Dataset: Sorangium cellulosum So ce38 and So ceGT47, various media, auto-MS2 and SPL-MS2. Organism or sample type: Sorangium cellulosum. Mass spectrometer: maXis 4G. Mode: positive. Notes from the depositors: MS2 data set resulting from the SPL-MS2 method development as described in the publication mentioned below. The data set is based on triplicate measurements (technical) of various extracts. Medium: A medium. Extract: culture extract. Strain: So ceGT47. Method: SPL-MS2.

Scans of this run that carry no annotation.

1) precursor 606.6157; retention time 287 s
* 244.1292 (100)
* 247.1442 (39)
* 392.1808 (28)
* 550.2728 (25)
* 245.1323 (23)
* 219.1490 (21)
* 227.1030 (18)
* 357.2119 (14)
* 199.1077 (11)
* 404.1915 (11)

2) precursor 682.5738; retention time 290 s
* 299.1712 (100)
* 228.1337 (50)
* 476.7396 (25)
* 455.2130 (19)
* 300.1742 (18)
* 257.1254 (16)
* 356.1458 (15)
* 384.2586 (14)
* 385.1805 (13)
* 568.2935 (11)

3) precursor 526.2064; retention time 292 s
* 311.1731 (100)
* 227.1038 (98)
* 243.1454 (87)
* 185.1286 (63)
* 209.0922 (62)
* 417.2230 (57)
* 294.1564 (56)
* 197.1292 (54)
* 261.1232 (46)
* 374.1707 (46)

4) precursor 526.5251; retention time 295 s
* 227.1028 (100)
* 417.2228 (79)
* 374.1702 (67)
* 347.1918 (39)
* 417.7256 (36)
* 191.1185 (29)
* 372.6986 (28)
* 487.2534 (21)
* 199.1079 (20)
* 242.1861 (19)

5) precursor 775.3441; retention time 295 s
* 312.2280 (100)
* 562.7689 (80)
* 213.1596 (72)
* 563.2698 (52)
* 619.3091 (35)
* 619.8140 (26)
* 313.2303 (17)
* 425.3098 (16)
* 563.7712 (14)
* 185.1646 (13)

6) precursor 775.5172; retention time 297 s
* 312.2277 (100)
* 563.2640 (59)
* 562.7693 (48)
* 213.1601 (46)
* 544.3046 (38)
* 563.7643 (29)
* 619.3120 (28)
* 480.2443 (26)
* 425.3122 (23)
* 185.1655 (22)

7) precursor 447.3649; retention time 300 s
* 300.1917 (100)
* 245.1285 (44)
* 217.1336 (44)
* 169.0978 (27)
* 203.1391 (17)
* 301.1952 (15)
* 316.1657 (12)
* 246.1321 (9)
* 218.1376 (8)
* 282.1806 (6)

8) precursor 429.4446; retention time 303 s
* 254.1613 (100)
* 213.1237 (98)
* 217.1337 (98)
* 369.2243 (55)
* 401.2276 (42)
* 245.1283 (34)
* 352.1973 (32)
* 185.1045 (30)
* 237.1343 (27)
* 214.1258 (24)

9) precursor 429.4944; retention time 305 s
* 254.1611 (100)
* 217.1337 (85)
* 213.1236 (58)
* 245.1286 (32)
* 401.2285 (30)
* 369.2232 (28)
* 237.1347 (26)
* 185.1035 (19)
* 195.1125 (16)
* 212.1396 (12)

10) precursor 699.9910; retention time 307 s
* 607.2950 (100)
* 607.7960 (68)
* 608.2982 (32)
* 356.1445 (24)
* 227.1025 (20)
* 455.2126 (14)
* 598.7849 (13)
* 518.2335 (13)
* 199.1084 (12)
* 598.2872 (11)

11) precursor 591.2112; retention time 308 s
* 346.1790 (100)
* 197.1291 (39)
* 217.1360 (22)
* 249.1262 (18)
* 169.1333 (18)
* 347.1820 (13)
* 245.1312 (11)
* 342.1815 (10)
* 233.1646 (7)
* 261.1250 (7)

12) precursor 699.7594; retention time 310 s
* 607.2955 (100)
* 607.7964 (82)
* 608.2970 (21)
* 356.1447 (19)
* 518.2343 (15)
* 455.2116 (13)
* 227.1026 (13)
* 467.7342 (13)
* 598.7850 (12)
* 468.2354 (10)

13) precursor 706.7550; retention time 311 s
* 428.2493 (100)
* 541.3333 (89)
* 669.3181 (72)
* 213.1593 (51)
* 540.2778 (50)
* 410.2398 (49)
* 412.2188 (45)
* 313.1507 (44)
* 258.1083 (39)
* 329.1817 (39)

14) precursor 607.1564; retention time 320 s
* 382.1901 (100)
* 495.2731 (58)
* 392.2181 (30)
* 383.1935 (29)
* 402.2142 (18)
* 211.1448 (18)
* 251.1498 (17)
* 183.1492 (16)
* 393.2224 (15)
* 496.2736 (15)

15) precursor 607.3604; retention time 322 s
* 382.1891 (100)
* 495.2732 (50)
* 520.2885 (27)
* 392.2185 (24)
* 211.1438 (19)
* 383.1935 (18)
* 543.7647 (15)
* 402.2151 (14)
* 552.7714 (14)
* 595.3159 (14)

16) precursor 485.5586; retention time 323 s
* 428.7358 (100)
* 444.2932 (53)
* 199.1090 (42)
* 429.2379 (41)
* 316.1274 (34)
* 227.1023 (33)
* 288.1327 (30)
* 239.1497 (26)
* 345.2224 (23)
* 258.1591 (21)

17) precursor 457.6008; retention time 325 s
* 213.1597 (100)
* 185.1649 (82)
* 245.1859 (75)
* 186.1678 (17)
* 214.1623 (14)
* 246.1898 (13)
* 326.2443 (6)
* 344.2523 (5)
* 199.1813 (4)
* 336.7305 (4)

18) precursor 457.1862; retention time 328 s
* 199.1803 (100)
* 227.1756 (94)
* 231.1704 (48)
* 213.1594 (27)
* 185.1654 (24)
* 200.1849 (23)
* 229.1548 (12)
* 228.1761 (11)
* 183.1487 (10)
* 186.1687 (8)

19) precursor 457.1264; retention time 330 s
* 227.1759 (100)
* 199.1807 (90)
* 231.1705 (41)
* 228.1788 (16)
* 185.1640 (15)
* 326.2419 (15)
* 200.1838 (14)
* 229.1557 (12)
* 211.1445 (9)
* 232.1728 (9)

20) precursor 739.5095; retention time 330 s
* 412.2543 (100)
* 299.1713 (65)
* 341.2183 (63)
* 227.1755 (46)
* 455.2125 (39)
* 476.7397 (34)
* 199.1810 (34)
* 257.1245 (28)
* 525.3359 (28)
* 356.1447 (27)

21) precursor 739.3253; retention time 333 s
* 412.2541 (100)
* 299.1706 (76)
* 341.2172 (54)
* 227.1756 (36)
* 356.1439 (31)
* 455.2123 (30)
* 385.1820 (29)
* 199.1809 (27)
* 476.7400 (27)
* 568.2964 (27)

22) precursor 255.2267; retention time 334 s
* 199.0759 (100)
* 227.0704 (91)
* 237.0550 (36)
* 181.0650 (26)
* 228.0737 (11)
* 200.0786 (9)
* 171.0811 (8)
* 209.0600 (7)
* 226.0624 (5)
* 238.0571 (5)

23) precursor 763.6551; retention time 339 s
* 387.2229 (100)
* 657.3597 (28)
* 544.2748 (28)
* 282.1806 (26)
* 388.2257 (25)
* 534.2905 (22)
* 473.2382 (17)
* 376.1859 (15)
* 545.2776 (15)
* 316.1647 (14)

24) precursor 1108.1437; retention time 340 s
* 439.3559 (100)
* 421.3457 (62)
* 457.3662 (44)
* 440.3596 (37)
* 422.3481 (22)
* 458.3703 (12)
* 571.3964 (12)
* 259.0811 (10)
* 423.3556 (10)
* 615.3887 (9)

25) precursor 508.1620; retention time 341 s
* 217.1342 (100)
* 245.1286 (84)
* 263.1381 (36)
* 246.1319 (22)
* 360.1894 (19)
* 392.1956 (19)
* 213.1596 (10)
* 218.1375 (9)
* 201.1235 (8)
* 274.1013 (8)

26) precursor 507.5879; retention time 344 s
* 245.1285 (100)
* 217.1338 (78)
* 263.1391 (35)
* 360.1911 (22)
* 392.1960 (21)
* 246.1323 (18)
* 218.1370 (10)
* 264.1413 (6)
* 393.1994 (6)
* 361.1929 (5)

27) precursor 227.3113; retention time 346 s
* 199.1807 (100)
* 154.1604 (39)
* 184.1211 (16)
* 200.1842 (11)
* 168.1385 (6)
* 182.1536 (5)
* 171.1145 (4)
* 185.1268 (3)

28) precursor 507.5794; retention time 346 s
* 245.1287 (100)
* 217.1338 (78)
* 263.1389 (26)
* 360.1915 (20)
* 246.1312 (20)
* 392.1953 (17)
* 218.1364 (12)
* 264.1415 (7)
* 393.1997 (5)
* 361.1935 (5)

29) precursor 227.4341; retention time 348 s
* 199.1808 (100)
* 154.1604 (23)
* 184.1211 (13)
* 200.1841 (8)
* 168.1382 (4)
* 185.1283 (3)

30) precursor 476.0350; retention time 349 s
* 249.1574 (100)
* 250.1608 (12)
* 279.1331 (11)
* 323.2067 (10)
* 351.2028 (9)
* 252.1354 (7)
* 199.1800 (6)
* 251.1615 (4)
* 227.1729 (4)
* 213.1588 (4)
